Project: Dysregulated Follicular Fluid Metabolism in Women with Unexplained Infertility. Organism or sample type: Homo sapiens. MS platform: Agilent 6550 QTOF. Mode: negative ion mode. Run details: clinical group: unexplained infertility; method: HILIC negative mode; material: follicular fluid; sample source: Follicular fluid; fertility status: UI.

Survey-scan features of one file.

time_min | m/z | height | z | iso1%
14.82 | 132.9968 | 4.2e2 | - | -
14.84 | 249.0382 | 8.1e2 | - | -
14.87 | 194.9058 | 8.6e2 | - | -
14.87 | 202.9983 | 6.6e2 | - | -
14.87 | 133.0145 | 4.5e2 | - | -
14.87 | 188.9671 | 4.1e2 | - | -
14.89 | 362.8967 | 3.6e2 | - | -
14.90 | 199.9497 | 5.6e2 | - | -
14.90 | 274.8815 | 3.8e2 | - | -
14.92 | 128.0344 | 5.7e2 | - | -
14.92 | 124.0169 | 4.7e2 | - | -
14.94 | 158.8457 | 3.4e2 | - | -
14.94 | 123.0457 | 3.4e2 | - | -
14.94 | 220.0016 | 3.4e2 | - | -
14.95 | 232.9883 | 5.1e2 | - | -
14.99 | 283.2638 | 5.5e2 | - | -
14.99 | 142.9729 | 3.8e2 | - | -
14.99 | 345.0906 | 2.7e2 | - | -
15.00 | 175.0397 | 8.6e2 | - | -
15.00 | 292.8922 | 7.9e2 | - | -
15.00 | 162.0198 | 6.4e2 | - | -
15.00 | 212.9309 | 4.9e2 | - | -
15.00 | 137.0222 | 3.6e2 | - | -
15.02 | 163.0206 | 3.8e2 | - | -
15.04 | 163.0025 | 5.4e2 | - | -
15.04 | 358.9969 | 2.7e2 | - | -
15.05 | 168.9635 | 5.1e2 | - | -
15.05 | 132.8994 | 4.8e2 | - | -
15.05 | 274.8821 | 3.9e2 | - | -
15.09 | 268.9027 | 7.8e2 | - | -
15.09 | 381.1377 | 5.6e2 | - | -
15.09 | 440.8742 | 5.1e2 | - | -
15.09 | 140.9746 | 4.0e2 | - | -
15.10 | 195.8106 | 7.7e2 | - | -
15.10 | 379.9096 | 6.0e2 | - | -
15.10 | 170.8331 | 4.1e2 | - | -
15.10 | 356.9959 | 3.8e2 | - | -
15.12 | 338.8935 | 6.2e2 | - | -
15.12 | 252.9408 | 3.6e2 | - | -
15.14 | 275.9373 | 4.2e2 | - | -
